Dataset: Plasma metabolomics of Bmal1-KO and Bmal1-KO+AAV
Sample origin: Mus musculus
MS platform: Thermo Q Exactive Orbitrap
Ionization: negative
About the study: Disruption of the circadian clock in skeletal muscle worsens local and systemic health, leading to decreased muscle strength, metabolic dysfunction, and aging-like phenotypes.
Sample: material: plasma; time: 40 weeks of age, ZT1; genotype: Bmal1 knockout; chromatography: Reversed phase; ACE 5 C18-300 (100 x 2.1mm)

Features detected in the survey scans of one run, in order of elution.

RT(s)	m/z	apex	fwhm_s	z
612	340.074	9.8e4	2	-
612	416.093	5.9e5	4	1
612	229.144	5.1e5	2	1
612	171.102	1.6e5	5	-
612	347.243	1.0e5	3	1
612	392.132	1.0e5	2	-
612	253.107	1.0e5	3	-
612	484.080	1.0e5	2	-
612	440.132	9.8e4	2	-
613	301.062	4.2e5	2	1
613	304.081	2.0e5	2	-
613	277.023	4.0e5	5	-
613	337.156	2.0e5	2	1
613	387.116	1.1e5	3	-
613	253.062	2.3e5	3	1
613	290.143	1.7e5	3	-
613	241.105	4.4e5	3	1
613	226.027	2.7e5	5	-
614	209.036	7.3e5	6	1
614	144.045	1.4e5	17	-
614	268.116	1.7e5	3	1
615	178.051	9.6e4	3	-
616	211.133	6.5e5	3	1
616	146.938	9.6e4	81	-
617	353.033	2.0e5	3	1
617	198.113	1.6e5	3	1
618	253.050	6.4e5	3	1
618	257.139	1.0e5	3	1
618	158.978	4.2e5	81	-
618	277.111	1.9e5	3	1
620	213.113	2.2e5	3	1
621	308.005	3.9e5	3	1
622	239.092	3.2e5	5	1
622	186.980	2.1e5	4	1
622	329.160	1.3e5	3	1
623	383.170	1.3e5	3	1
624	521.311	9.5e4	3	1
625	242.943	1.5e5	80	-
625	227.090	1.5e5	3	1
626	251.095	2.0e5	3	1
626	198.113	1.1e5	3	1
628	138.019	1.5e5	5	1
628	251.128	2.4e5	7	1
628	203.129	1.7e5	3	1
629	326.106	2.2e5	3	1
629	185.118	3.1e5	3	1
630	225.113	1.3e5	4	1
630	331.248	1.1e5	3	1
630	403.269	1.1e5	3	1
630	186.056	2.9e5	3	1
631	255.160	9.8e4	3	1
631	187.134	1.6e5	3	1
632	200.129	2.7e5	3	1
632	222.113	1.2e5	3	1
633	297.147	2.4e5	34	-
633	257.175	9.7e4	3	1
634	367.139	2.5e5	3	1
634	201.113	1.5e5	8	1
634	193.035	1.3e5	16	1
635	157.011	3.5e5	49	-
635	309.101	2.9e5	4	1
635	271.155	1.1e5	5	1
635	248.960	2.8e5	50	-
635	149.060	1.4e5	3	1
635	217.048	1.3e5	3	1
635	339.977	5.8e5	3	1
635	244.155	1.9e5	3	1
636	145.050	1.3e5	4	1
636	237.110	2.0e5	3	1
636	263.059	1.5e5	5	-
638	180.973	3.4e5	50	-
638	222.113	3.0e5	3	1
638	375.228	1.3e5	3	1
639	498.289	1.0e5	3	-
639	201.149	1.5e5	5	1
640	229.144	5.3e5	3	1
640	209.085	2.4e5	3	1
640	287.222	1.1e5	3	1
640	151.040	1.1e5	5	1
641	329.233	5.1e5	4	1
641	389.196	9.6e4	3	1
641	171.102	2.7e5	4	1
641	224.129	1.9e5	4	1
641	168.030	1.2e5	7	-
642	310.163	1.1e5	3	1
642	202.051	3.4e5	3	1
643	181.087	1.8e5	4	1
643	173.118	7.0e5	3	1
643	256.059	1.8e5	3	1
643	324.046	1.4e5	3	1
643	241.105	1.0e5	4	1
644	188.071	1.3e5	3	1
644	257.175	5.2e5	3	1
645	183.102	3.1e5	3	1
645	185.118	2.3e5	4	1
645	216.066	1.2e5	3	1
646	453.285	1.3e5	3	1
646	227.128	2.7e5	7	-
646	222.113	1.3e5	3	1
646	263.128	9.5e4	3	1
647	225.074	1.1e5	5	1
648	225.149	3.2e5	3	1
648	375.184	2.1e5	4	1
648	113.989	1.1e5	82	-
648	381.183	5.1e5	3	1
648	459.199	1.6e5	3	1
648	435.238	1.2e5	3	1
648	267.087	3.0e5	3	1
649	169.087	1.4e5	5	1
649	224.129	1.2e5	3	1
649	271.155	9.6e4	4	1
650	335.124	2.8e5	3	1
651	244.043	2.4e5	3	1
653	227.128	4.0e5	3	1
653	330.137	3.0e5	3	1
654	328.122	6.1e5	3	1
654	453.285	2.3e5	3	1
654	198.059	1.9e5	3	1
654	246.116	2.8e5	3	1
655	290.100	1.3e5	3	1
655	405.264	1.7e5	3	1
656	209.081	1.8e5	3	1
656	228.160	9.6e4	3	1
656	346.169	2.4e5	3	1
656	345.155	1.6e5	3	-
657	215.128	1.3e5	4	1
657	261.113	9.4e4	3	1
658	369.155	1.9e5	3	1
658	169.123	1.1e5	3	1
658	213.113	9.6e4	3	1
658	226.144	3.1e5	3	1
659	775.679	1.4e5	3	1
660	214.144	9.6e4	3	1
661	229.144	4.6e5	3	1
661	222.113	3.4e5	3	1
663	369.154	1.8e5	2	1
663	434.101	1.7e5	3	1
663	314.183	1.2e5	3	-
663	366.114	7.5e5	3	1
663	314.100	1.2e5	3	-
663	290.095	1.2e5	3	1
663	266.996	1.1e5	4	1
663	359.189	1.1e5	3	1
663	461.286	3.7e5	2	1
663	288.098	3.5e5	3	-
663	342.152	2.2e5	4	1
663	157.064	1.8e5	3	-
663	326.127	1.3e5	3	1
663	84.081	1.1e5	3	1
663	315.117	3.7e5	3	1
663	360.097	2.0e5	3	-
663	551.255	1.5e5	2	1
664	453.285	3.3e5	3	1
665	185.118	1.7e5	3	1
665	255.121	2.3e5	3	1
665	193.050	4.8e5	3	1
665	163.040	1.5e5	5	1
665	261.037	1.0e5	3	1
666	297.046	1.6e5	3	1
666	298.164	1.5e5	2	1
668	207.102	1.4e5	3	1
668	285.207	1.4e5	3	1
668	301.120	1.0e5	7	1
668	556.325	2.4e5	3	1
668	203.129	2.2e5	3	1
668	412.140	1.9e5	3	1
669	251.126	2.1e5	3	1
670	257.175	1.4e5	3	1
670	524.277	1.4e5	15	1
671	533.311	5.8e5	3	1
671	321.147	2.5e5	7	1
672	262.144	1.6e5	3	1
673	238.108	1.4e5	3	1
673	403.046	1.2e5	3	1
673	397.220	1.0e5	3	1
674	173.118	3.4e5	5	1
674	215.165	3.4e5	3	1
674	241.144	1.5e5	3	1
674	316.947	1.4e5	28	-
675	226.144	1.7e5	6	1
677	393.228	2.0e5	3	1
677	451.269	1.0e5	3	1
677	264.048	1.2e5	4	1
677	531.295	1.0e5	3	1
677	247.058	5.5e5	3	1
677	180.079	2.0e5	4	-
677	181.087	1.1e5	4	1
677	190.051	1.2e5	3	1
678	307.129	2.2e5	3	1
678	453.285	6.7e5	3	1
678	269.045	2.0e5	3	1
678	102.956	1.7e5	29	-
678	475.267	1.7e5	3	1
679	342.137	3.7e5	3	1
679	401.254	9.5e4	3	1
680	239.059	5.3e5	3	-
680	288.145	2.7e5	3	1
680	213.015	9.7e4	3	-
681	214.072	1.9e5	3	1
681	185.118	7.8e5	3	1
